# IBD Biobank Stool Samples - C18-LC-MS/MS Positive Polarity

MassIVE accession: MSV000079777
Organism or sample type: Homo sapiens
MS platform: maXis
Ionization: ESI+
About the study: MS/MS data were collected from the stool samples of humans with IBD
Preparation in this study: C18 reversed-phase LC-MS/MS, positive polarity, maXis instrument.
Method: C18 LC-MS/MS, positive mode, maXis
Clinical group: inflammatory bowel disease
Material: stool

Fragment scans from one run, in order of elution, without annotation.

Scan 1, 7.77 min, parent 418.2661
418.269(14) / 400.258(9) / 375.226(17) / 358.208(8) / 357.202(19) / 345.229(8) / 344.228(11) / 339.198(41) / 321.187(13) / 269.152(8) / 260.107(10) / 246.094(12) / 218.109(7) / 207.088(9) / 206.985(7) / 206.069(8) / 204.052(8) / 177.085(13) / 174.051(8) / 165.080(15) / 163.059(11) / 154.045(8) / 153.114(9) / 150.078(8) / 149.125(8) / 149.083(10) / 139.104(8) / 138.051(12) / 137.051(100) / 136.030(35) / 134.057(7) / 119.074(8) / 118.085(8) / 117.018(8) / 110.050(8) / 108.040(13)

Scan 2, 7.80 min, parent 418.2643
418.267(12) / 401.260(17) / 375.224(11) / 361.249(11) / 359.192(12) / 358.218(12) / 357.209(21) / 355.153(14) / 344.233(10) / 341.229(11) / 340.190(18) / 339.194(33) / 321.186(51) / 300.077(11) / 285.128(11) / 264.101(11) / 261.163(11) / 259.065(18) / 246.094(14) / 217.137(11) / 207.086(12) / 199.133(11) / 191.134(11) / 158.158(12) / 154.038(11) / 152.021(17) / 140.064(13) / 137.050(100) / 136.030(45) / 135.110(13) / 135.070(17) / 134.017(19) / 109.100(22) / 108.035(26) / 105.064(12) / 97.092(11)

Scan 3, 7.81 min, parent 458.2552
458.253(16) / 440.239(7) / 393.299(4) / 357.206(14) / 355.165(7) / 352.826(4) / 345.362(4) / 345.209(11) / 340.200(8) / 339.195(27) / 337.157(10) / 336.393(4) / 329.177(5) / 321.183(8) / 318.114(5) / 293.179(4) / 269.174(4) / 241.105(4) / 193.054(4) / 189.158(5) / 173.085(4) / 169.110(5) / 166.083(14) / 165.079(100) / 158.076(4) / 153.080(4) / 149.124(4) / 138.037(5) / 137.087(5) / 98.910(4) / 61.064(4)

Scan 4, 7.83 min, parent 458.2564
458.258(13) / 456.318(10) / 437.290(9) / 413.267(7) / 395.094(8) / 375.222(12) / 357.206(17) / 355.173(10) / 345.219(14) / 340.199(15) / 339.303(7) / 339.200(32) / 335.150(6) / 323.233(6) / 321.188(10) / 319.121(8) / 302.204(6) / 290.231(6) / 272.073(6) / 267.119(7) / 257.063(6) / 253.067(6) / 245.058(7) / 237.050(6) / 201.111(7) / 173.120(6) / 171.125(7) / 166.084(28) / 165.081(100) / 137.087(10) / 135.111(8) / 135.071(6) / 123.105(12) / 119.074(7) / 109.107(7) / 95.084(7)

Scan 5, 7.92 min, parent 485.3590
485.356(100) / 482.367(8) / 465.834(8) / 440.532(7) / 437.238(9) / 373.222(12) / 359.130(7) / 357.230(9) / 352.893(8) / 346.239(10) / 340.223(9) / 339.224(11) / 335.193(8) / 321.283(8) / 303.109(7) / 283.105(10) / 239.182(10) / 218.946(7) / 215.026(7) / 208.096(8) / 193.156(8) / 185.023(7) / 171.154(9) / 169.122(8) / 169.049(8) / 167.040(7) / 163.145(7) / 151.076(7) / 150.968(8) / 149.096(14) / 137.130(9) / 135.083(9) / 133.098(8) / 119.083(12) / 95.090(11) / 93.085(8)

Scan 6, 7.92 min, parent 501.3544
501.354(100) / 499.293(6) / 498.303(6) / 485.346(7) / 461.306(7) / 433.193(7) / 403.153(6) / 384.233(6) / 379.138(6) / 361.201(7) / 359.186(7) / 343.314(6) / 340.238(6) / 324.153(6) / 315.293(7) / 299.204(6) / 270.114(7) / 236.974(7) / 235.056(6) / 227.184(7) / 223.171(6) / 223.063(8) / 200.066(6) / 198.004(6) / 189.013(7) / 178.051(6) / 171.115(7) / 157.098(6) / 155.141(6) / 153.039(7) / 150.892(6) / 149.091(6) / 130.084(6) / 128.987(6) / 121.064(7) / 105.072(8)

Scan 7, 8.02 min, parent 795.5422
795.543(100) / 704.781(3) / 659.179(3) / 566.248(3) / 565.562(3) / 557.865(3) / 551.213(3) / 543.290(3) / 540.342(3) / 536.206(3) / 533.723(3) / 532.121(3) / 511.336(3) / 507.336(3) / 499.264(3) / 481.992(3) / 431.208(3) / 425.244(3) / 405.152(3) / 383.219(3) / 361.273(3) / 351.284(4) / 339.158(3) / 337.991(3) / 335.252(3) / 313.222(3) / 309.203(5) / 297.080(3) / 251.183(3) / 246.078(3) / 192.064(3) / 177.178(3) / 177.127(3) / 147.068(4) / 133.085(4) / 119.084(4)

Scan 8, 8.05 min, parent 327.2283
327.230(100) / 302.978(7) / 300.141(7) / 297.125(10) / 285.290(8) / 283.206(14) / 281.089(8) / 272.107(9) / 268.907(9) / 265.058(7) / 248.090(7) / 225.143(7) / 221.037(7) / 219.159(9) / 218.077(9) / 213.775(12) / 207.134(8) / 190.882(7) / 188.061(8) / 186.218(10) / 184.210(9) / 177.085(7) / 166.875(8) / 157.098(7) / 156.976(7) / 150.054(8) / 149.009(8) / 147.115(9) / 136.974(8) / 135.115(7) / 131.087(8) / 126.968(7) / 123.116(15) / 119.091(9) / 107.049(9) / 103.074(8)

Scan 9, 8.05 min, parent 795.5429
795.544(100) / 793.391(5) / 777.366(6) / 711.933(5) / 652.404(5) / 623.314(4) / 618.153(5) / 572.219(4) / 561.170(4) / 541.836(5) / 525.307(5) / 523.258(5) / 496.111(5) / 494.271(4) / 493.251(5) / 486.371(5) / 485.363(4) / 473.922(5) / 439.257(7) / 417.020(5) / 416.245(6) / 393.025(4) / 388.118(5) / 363.282(5) / 337.205(7) / 335.254(4) / 297.162(4) / 290.166(5) / 275.106(5) / 208.030(4) / 176.081(4) / 149.128(4) / 134.093(5) / 125.098(5) / 124.086(6) / 121.064(4)

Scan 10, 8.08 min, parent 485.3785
485.380(100) / 469.378(11) / 432.031(7) / 403.230(8) / 382.713(7) / 374.244(7) / 373.243(8) / 371.941(8) / 369.197(7) / 365.152(8) / 359.268(7) / 355.268(8) / 355.226(12) / 345.331(7) / 338.215(9) / 321.284(17) / 283.221(9) / 279.141(8) / 276.213(9) / 272.099(7) / 255.080(7) / 251.152(7) / 222.105(7) / 215.090(7) / 212.144(10) / 211.037(7) / 202.197(7) / 189.095(8) / 187.048(7) / 185.138(7) / 163.157(8) / 159.102(7) / 149.109(7) / 147.027(8) / 135.120(16) / 131.093(7)

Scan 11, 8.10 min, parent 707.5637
707.561(100) / 705.628(1) / 705.568(1) / 704.606(1) / 703.138(1) / 683.354(1) / 593.372(1) / 585.044(1) / 576.784(1) / 534.314(1) / 516.300(1) / 495.183(1) / 491.805(1) / 479.382(1) / 423.072(1) / 417.188(1) / 412.185(1) / 411.322(1) / 403.681(1) / 381.152(1) / 355.250(1) / 355.218(1) / 351.165(1) / 343.259(1) / 337.241(2) / 321.274(2) / 298.204(1) / 229.153(1) / 209.125(1) / 186.179(1) / 177.129(1) / 167.088(1) / 140.131(1) / 133.097(3) / 131.083(1) / 121.112(1)

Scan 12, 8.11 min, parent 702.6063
702.606(16) / 696.480(8) / 603.658(7) / 504.358(21) / 503.411(7) / 503.354(57) / 485.343(10) / 483.224(7) / 472.331(8) / 459.322(8) / 435.232(8) / 407.324(7) / 406.214(7) / 405.243(8) / 405.206(18) / 393.226(7) / 355.252(15) / 353.220(13) / 341.179(7) / 327.230(12) / 324.169(7) / 321.263(12) / 309.215(7) / 299.225(7) / 283.200(9) / 265.191(7) / 253.118(9) / 219.148(8) / 177.128(62) / 175.111(9) / 134.106(18) / 133.100(100) / 132.087(7) / 131.084(11) / 124.094(8) / 89.071(7)

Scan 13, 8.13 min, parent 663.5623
663.563(100) / 661.595(1) / 660.701(1) / 572.455(1) / 547.179(1) / 501.481(1) / 482.775(1) / 475.261(1) / 463.315(1) / 440.814(1) / 437.365(1) / 435.268(1) / 434.319(1) / 382.964(1) / 373.286(1) / 357.336(1) / 357.292(1) / 355.270(1) / 343.264(1) / 342.923(1) / 341.389(1) / 339.057(1) / 335.188(1) / 331.226(1) / 330.709(1) / 326.223(1) / 322.309(1) / 320.230(1) / 307.140(1) / 282.205(1) / 273.273(1) / 269.233(1) / 199.045(1) / 173.162(1) / 152.079(1) / 133.104(1)

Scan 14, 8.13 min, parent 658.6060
599.336(9) / 561.351(8) / 537.256(9) / 461.356(8) / 460.355(27) / 459.348(43) / 456.371(8) / 443.259(8) / 416.306(8) / 415.318(17) / 385.033(9) / 372.285(15) / 371.278(12) / 361.255(8) / 360.239(8) / 357.261(8) / 353.271(8) / 340.270(8) / 337.248(13) / 327.252(13) / 321.285(11) / 294.188(9) / 283.218(9) / 265.203(19) / 252.192(8) / 229.033(9) / 228.989(8) / 221.170(25) / 177.139(87) / 166.079(8) / 135.109(11) / 134.109(20) / 133.106(100) / 132.090(9) / 131.091(14) / 124.097(9)

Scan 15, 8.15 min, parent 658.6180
658.618(16) / 643.560(8) / 592.500(8) / 556.127(7) / 533.623(7) / 477.187(7) / 460.361(18) / 459.355(61) / 458.352(7) / 441.344(9) / 416.217(7) / 415.328(11) / 381.126(6) / 371.283(7) / 363.668(7) / 357.260(7) / 356.283(7) / 355.332(7) / 351.236(7) / 344.230(9) / 339.349(7) / 339.308(9) / 321.291(9) / 306.359(7) / 265.209(17) / 239.185(12) / 221.171(11) / 188.133(7) / 179.156(7) / 178.144(14) / 177.142(67) / 166.116(7) / 161.129(6) / 134.112(12) / 133.108(100) / 95.098(7)

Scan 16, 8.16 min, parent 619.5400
619.541(100) / 616.690(2) / 558.111(5) / 541.104(2) / 540.094(23) / 520.099(1) / 518.341(1) / 479.059(1) / 478.070(10) / 476.070(6) / 458.052(2) / 456.061(6) / 437.301(1) / 416.041(3) / 414.047(4) / 394.035(4) / 374.025(1) / 353.044(2) / 352.018(3) / 337.014(2) / 332.009(3) / 327.275(1) / 323.320(2) / 322.326(2) / 322.296(1) / 321.292(11) / 311.993(2) / 309.257(1) / 301.192(1) / 292.970(1) / 291.980(1) / 290.977(2) / 289.991(3) / 270.045(1) / 269.986(2) / 246.958(1)

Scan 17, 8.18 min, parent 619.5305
619.530(100) / 559.101(1) / 558.098(5) / 541.083(1) / 540.085(11) / 479.056(1) / 478.058(3) / 476.119(1) / 476.065(4) / 458.050(1) / 456.056(2) / 426.825(1) / 416.032(2) / 415.042(1) / 414.040(1) / 394.026(2) / 392.040(1) / 374.020(1) / 373.279(1) / 355.267(1) / 352.997(1) / 352.010(1) / 337.254(1) / 335.254(1) / 332.002(1) / 323.184(1) / 322.321(2) / 321.288(9) / 311.996(1) / 287.990(1) / 277.259(1) / 274.968(1) / 249.012(1) / 248.034(1) / 168.028(1) / 126.007(1)

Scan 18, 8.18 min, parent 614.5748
614.571(18) / 434.328(6) / 416.314(14) / 415.315(77) / 372.288(7) / 371.288(15) / 338.158(7) / 328.241(7) / 327.248(11) / 326.062(7) / 322.379(6) / 321.280(8) / 314.018(5) / 311.303(7) / 290.954(6) / 284.259(6) / 283.219(11) / 278.165(6) / 266.202(7) / 265.236(6) / 265.204(15) / 251.126(7) / 239.185(6) / 222.175(10) / 221.167(17) / 179.152(9) / 178.139(11) / 177.138(70) / 175.121(6) / 171.144(5) / 165.155(5) / 159.126(7) / 134.112(9) / 133.106(100) / 131.087(6) / 82.103(5)

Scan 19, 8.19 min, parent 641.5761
583.394(17) / 551.645(13) / 538.040(12) / 454.340(12) / 397.700(13) / 382.988(14) / 367.272(13) / 365.190(16) / 355.272(12) / 347.266(13) / 344.269(18) / 343.274(33) / 341.257(12) / 338.249(12) / 338.173(13) / 335.236(13) / 327.280(26) / 325.122(14) / 323.297(17) / 323.272(12) / 322.291(15) / 321.290(19) / 316.188(12) / 302.684(14) / 298.208(12) / 221.170(16) / 202.035(12) / 177.139(45) / 166.107(13) / 140.093(13) / 137.088(21) / 135.117(12) / 134.109(14) / 133.106(100) / 124.102(13) / 70.089(17)

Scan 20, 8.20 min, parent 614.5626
579.530(6) / 535.332(5) / 489.213(5) / 417.318(6) / 416.312(15) / 415.305(76) / 413.186(5) / 401.284(5) / 371.275(7) / 366.184(5) / 355.266(9) / 343.267(7) / 333.223(5) / 327.253(5) / 325.205(5) / 321.273(12) / 311.309(6) / 309.227(12) / 301.180(7) / 283.219(5) / 271.132(9) / 265.196(6) / 239.180(11) / 221.165(25) / 179.149(7) / 178.139(7) / 177.165(6) / 177.134(56) / 154.000(6) / 143.139(6) / 134.107(8) / 133.129(5) / 133.103(100) / 116.084(6) / 89.070(5) / 55.960(5)

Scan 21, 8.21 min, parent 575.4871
575.487(100) / 568.248(1) / 551.037(1) / 535.428(1) / 505.826(1) / 477.787(1) / 452.257(1) / 428.683(1) / 411.680(1) / 409.296(1) / 402.276(1) / 396.383(1) / 393.256(1) / 389.223(1) / 381.749(1) / 353.318(1) / 328.246(1) / 321.284(1) / 312.239(1) / 303.183(1) / 283.223(1) / 276.122(1) / 273.104(1) / 271.245(1) / 260.122(1) / 249.294(1) / 243.246(1) / 207.238(1) / 200.148(1) / 180.126(1) / 177.142(1) / 162.983(1) / 161.154(1) / 135.137(1) / 125.076(1) / 86.886(1)

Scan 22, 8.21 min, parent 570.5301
570.529(6) / 527.833(6) / 505.424(6) / 480.136(6) / 422.773(6) / 389.250(6) / 375.267(5) / 372.020(6) / 371.279(49) / 363.060(6) / 353.267(7) / 333.191(6) / 327.245(14) / 321.193(6) / 310.247(5) / 302.170(5) / 301.182(16) / 299.123(6) / 287.184(6) / 268.254(6) / 265.203(13) / 240.178(7) / 224.097(6) / 223.163(6) / 221.164(17) / 191.027(7) / 178.137(13) / 177.135(77) / 175.118(6) / 166.120(7) / 154.069(6) / 147.136(6) / 133.103(100) / 129.006(6) / 119.104(6) / 112.023(7)

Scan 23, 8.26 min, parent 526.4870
467.400(5) / 432.191(6) / 395.225(5) / 391.330(5) / 381.253(6) / 376.256(5) / 372.260(5) / 355.310(5) / 338.158(5) / 337.238(5) / 328.240(5) / 327.236(66) / 326.795(5) / 317.232(5) / 289.253(5) / 284.217(16) / 283.207(19) / 276.274(5) / 265.191(9) / 243.110(5) / 239.173(9) / 222.167(8) / 221.163(12) / 214.976(5) / 200.087(5) / 195.140(13) / 189.181(8) / 178.137(6) / 177.130(52) / 176.911(7) / 175.117(8) / 173.116(6) / 134.108(7) / 133.100(100) / 69.882(5) / 45.048(5)

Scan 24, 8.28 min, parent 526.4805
509.440(5) / 435.113(5) / 410.831(5) / 386.840(5) / 380.284(4) / 333.212(5) / 329.240(11) / 328.233(13) / 327.309(4) / 327.233(80) / 318.245(5) / 318.174(4) / 308.121(5) / 284.210(14) / 283.200(29) / 279.076(4) / 265.192(5) / 260.995(5) / 250.977(5) / 250.140(5) / 248.029(5) / 239.171(11) / 227.182(4) / 222.159(4) / 221.158(15) / 178.133(7) / 177.128(45) / 170.148(5) / 163.170(5) / 158.982(4) / 153.106(8) / 145.110(5) / 134.099(23) / 133.129(5) / 133.098(100) / 130.001(5)

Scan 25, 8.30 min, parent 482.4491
468.336(10) / 457.218(10) / 423.281(10) / 393.708(10) / 383.337(11) / 321.302(10) / 311.215(11) / 297.176(11) / 287.174(11) / 284.202(20) / 283.248(11) / 283.204(100) / 279.142(10) / 278.240(11) / 264.937(11) / 247.098(11) / 239.169(21) / 221.161(10) / 207.130(11) / 205.118(12) / 203.204(11) / 195.138(32) / 189.211(10) / 181.065(10) / 178.130(13) / 177.128(78) / 166.096(9) / 165.106(9) / 162.108(10) / 158.985(10) / 137.153(10) / 137.073(12) / 134.100(9) / 133.099(68) / 89.066(11) / 51.918(11)

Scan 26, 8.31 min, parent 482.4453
404.361(7) / 381.331(8) / 372.045(7) / 368.216(7) / 361.209(7) / 351.192(7) / 346.928(8) / 328.166(7) / 303.193(8) / 284.203(22) / 283.198(100) / 267.243(8) / 267.012(8) / 264.918(10) / 239.173(18) / 233.172(8) / 227.129(7) / 221.157(15) / 202.958(7) / 201.026(7) / 197.202(7) / 195.139(14) / 189.179(7) / 178.129(7) / 177.180(7) / 177.128(46) / 165.178(9) / 151.105(12) / 147.047(8) / 135.101(10) / 134.118(8) / 134.099(20) / 133.118(11) / 133.097(98) / 126.137(7) / 99.048(7)

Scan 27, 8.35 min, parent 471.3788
471.380(100) / 451.265(8) / 404.345(6) / 404.214(7) / 380.206(6) / 343.244(6) / 341.023(10) / 340.254(6) / 337.230(8) / 337.150(9) / 335.189(7) / 329.828(6) / 328.119(6) / 321.297(28) / 318.147(6) / 297.078(6) / 289.250(8) / 287.168(7) / 286.195(7) / 277.124(6) / 273.141(8) / 254.109(7) / 212.021(6) / 211.975(6) / 211.165(6) / 207.189(6) / 207.155(6) / 205.134(6) / 193.105(6) / 185.109(6) / 181.067(6) / 169.044(7) / 153.146(6) / 135.053(8) / 114.102(7) / 88.079(9)

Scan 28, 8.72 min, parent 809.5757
809.574(100) / 790.488(6) / 664.526(6) / 637.184(6) / 618.156(6) / 608.360(6) / 594.405(6) / 579.246(6) / 532.719(8) / 511.945(6) / 487.170(6) / 468.186(6) / 456.224(7) / 448.075(6) / 431.233(6) / 422.049(8) / 367.058(7) / 365.327(7) / 358.144(6) / 343.130(6) / 334.168(6) / 331.202(6) / 283.192(6) / 280.226(6) / 267.184(6) / 259.174(6) / 234.051(6) / 219.081(6) / 191.064(6) / 190.054(8) / 166.094(8) / 149.133(6) / 140.068(7) / 135.132(8) / 133.087(6) / 115.078(6)

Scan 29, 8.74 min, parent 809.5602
809.562(100) / 706.352(6) / 686.857(5) / 678.107(5) / 644.809(5) / 596.136(5) / 568.746(5) / 563.430(6) / 550.231(5) / 536.199(6) / 511.160(5) / 503.334(5) / 499.102(5) / 497.180(5) / 493.187(5) / 481.323(5) / 475.245(5) / 436.381(5) / 433.198(6) / 426.050(5) / 420.036(5) / 410.867(5) / 401.043(5) / 379.274(5) / 378.276(5) / 375.151(5) / 359.223(5) / 349.160(4) / 333.132(5) / 319.228(5) / 306.265(6) / 299.130(5) / 267.060(5) / 213.169(5) / 151.145(5) / 133.082(5)

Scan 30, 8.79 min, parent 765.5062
765.503(100) / 763.155(4) / 762.546(3) / 649.130(3) / 587.281(4) / 555.237(4) / 528.665(3) / 509.935(4) / 488.249(5) / 486.337(6) / 485.341(9) / 485.091(3) / 476.549(3) / 457.427(4) / 452.086(4) / 440.167(4) / 434.203(4) / 429.309(3) / 415.229(3) / 398.257(3) / 395.023(4) / 391.243(3) / 385.183(3) / 327.226(4) / 321.221(4) / 304.184(4) / 289.171(5) / 285.165(7) / 268.992(4) / 256.976(3) / 224.131(3) / 198.152(4) / 177.105(3) / 175.090(4) / 133.082(4) / 124.070(3)

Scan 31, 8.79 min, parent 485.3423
485.343(100) / 482.289(8) / 471.328(8) / 422.283(8) / 419.119(9) / 411.318(8) / 368.165(8) / 365.140(8) / 357.891(9) / 349.235(8) / 347.143(11) / 346.862(9) / 337.256(8) / 327.171(13) / 324.995(9) / 318.169(10) / 301.126(8) / 290.240(8) / 268.083(7) / 261.196(8) / 251.191(9) / 221.144(8) / 217.031(7) / 214.922(9) / 203.121(8) / 203.081(11) / 175.072(10) / 165.123(8) / 165.090(8) / 156.023(8) / 148.105(8) / 142.994(8) / 137.091(9) / 121.062(10) / 117.069(8) / 105.066(8)

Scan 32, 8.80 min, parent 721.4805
721.481(100) / 719.441(3) / 716.449(2) / 662.206(2) / 658.380(3) / 581.330(2) / 535.478(2) / 534.067(2) / 527.130(2) / 516.754(2) / 505.890(2) / 495.655(2) / 445.215(2) / 426.147(2) / 398.186(2) / 393.046(2) / 385.154(2) / 379.228(2) / 369.341(3) / 363.235(2) / 331.252(2) / 319.667(2) / 316.102(2) / 315.219(2) / 308.129(3) / 303.180(2) / 279.050(2) / 276.013(2) / 270.104(3) / 222.883(2) / 195.130(2) / 164.017(3) / 145.106(2) / 133.082(2) / 119.004(2) / 112.898(2)

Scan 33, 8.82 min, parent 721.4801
721.478(100) / 703.369(2) / 679.704(2) / 661.636(2) / 621.247(3) / 599.235(2) / 521.784(2) / 505.102(2) / 487.286(2) / 459.221(2) / 448.221(2) / 430.094(2) / 411.127(2) / 371.180(2) / 366.130(2) / 356.241(2) / 341.168(2) / 337.191(2) / 337.087(2) / 331.266(2) / 317.211(2) / 308.136(2) / 291.019(2) / 284.857(2) / 279.215(2) / 266.023(2) / 255.079(2) / 246.131(2) / 236.024(2) / 211.098(2) / 208.123(3) / 159.104(2) / 133.081(3) / 124.070(3) / 123.118(2) / 112.885(2)

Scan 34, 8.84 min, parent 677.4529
677.453(100) / 675.574(2) / 668.396(2) / 656.389(2) / 623.144(2) / 587.088(2) / 541.310(2) / 507.028(3) / 485.728(2) / 458.824(2) / 443.340(2) / 440.252(2) / 399.116(2) / 373.254(3) / 369.221(2) / 360.843(3) / 354.902(2) / 349.293(2) / 335.253(2) / 333.973(2) / 321.215(2) / 317.161(2) / 309.904(2) / 288.092(2) / 279.228(2) / 269.186(2) / 245.184(2) / 238.175(2) / 197.002(3) / 188.091(2) / 178.109(2) / 175.144(3) / 158.954(2) / 151.141(2) / 133.089(2) / 112.014(2)

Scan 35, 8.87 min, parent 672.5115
655.466(17) / 653.433(15) / 607.992(16) / 584.259(17) / 545.263(17) / 481.363(16) / 460.275(32) / 459.271(95) / 439.119(17) / 415.248(20) / 412.010(17) / 372.194(17) / 371.222(17) / 364.910(16) / 357.156(15) / 353.204(19) / 349.129(15) / 333.123(16) / 331.216(23) / 297.102(17) / 283.200(15) / 223.026(22) / 222.142(18) / 221.136(36) / 205.918(15) / 178.115(48) / 177.108(91) / 175.092(18) / 148.056(16) / 144.078(16) / 143.080(17) / 133.103(35) / 133.083(100) / 124.079(18) / 121.099(15) / 90.065(17)

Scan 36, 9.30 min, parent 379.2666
360.242(28) / 351.170(10) / 334.160(11) / 331.202(9) / 315.146(10) / 303.149(9) / 299.137(9) / 297.140(8) / 295.129(10) / 293.106(11) / 290.167(9) / 281.091(9) / 276.143(9) / 263.065(8) / 257.071(10) / 239.068(9) / 233.069(8) / 207.205(9) / 191.014(9) / 188.996(19) / 187.089(9) / 184.981(9) / 174.981(16) / 167.001(10) / 166.089(9) / 158.986(10) / 151.143(9) / 138.046(17) / 137.038(17) / 136.034(100) / 135.987(8) / 123.113(8) / 109.097(10) / 108.040(31) / 107.080(9) / 93.068(11)

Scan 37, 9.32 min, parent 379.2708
360.238(20) / 356.181(6) / 339.211(12) / 337.170(7) / 334.261(11) / 317.184(6) / 313.139(9) / 299.144(7) / 299.119(10) / 297.145(7) / 295.125(6) / 293.116(10) / 290.165(7) / 281.104(8) / 276.187(7) / 276.151(9) / 248.122(9) / 229.070(6) / 225.215(9) / 220.089(8) / 217.036(6) / 207.214(6) / 203.182(7) / 198.995(10) / 192.063(8) / 174.986(15) / 173.006(7) / 164.029(10) / 154.044(8) / 137.035(14) / 136.035(100) / 130.069(7) / 111.113(8) / 110.058(11) / 108.040(19) / 95.084(14)

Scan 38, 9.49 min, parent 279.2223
265.263(10) / 264.164(11) / 248.173(13) / 248.098(11) / 245.089(12) / 238.920(10) / 234.122(19) / 221.154(10) / 207.102(9) / 202.084(12) / 199.141(9) / 189.065(10) / 178.066(10) / 162.154(10) / 161.130(11) / 155.080(9) / 155.035(12) / 151.142(10) / 151.108(10) / 150.022(26) / 149.019(100) / 147.108(14) / 137.091(9) / 135.028(10) / 121.096(10) / 121.029(15) / 119.087(12) / 117.072(11) / 111.075(9) / 109.098(13) / 107.081(9) / 105.069(12) / 100.993(11) / 96.078(11) / 95.093(9) / 66.900(12)

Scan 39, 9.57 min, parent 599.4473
561.361(4) / 355.225(14) / 343.255(4) / 339.212(9) / 338.216(24) / 337.212(100) / 321.204(7) / 320.206(26) / 319.201(66) / 280.925(4) / 273.148(4) / 265.044(4) / 239.152(5) / 183.120(4) / 172.122(4) / 140.071(6) / 133.095(4) / 132.097(5)

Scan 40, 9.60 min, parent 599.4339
478.673(4) / 457.201(4) / 457.161(6) / 397.186(4) / 358.237(5) / 356.216(6) / 355.217(12) / 339.208(6) / 338.210(20) / 337.205(100) / 321.242(4) / 320.195(13) / 319.194(42) / 318.727(4) / 317.204(6) / 253.084(4) / 209.064(4) / 155.144(5) / 140.068(9) / 135.120(4)
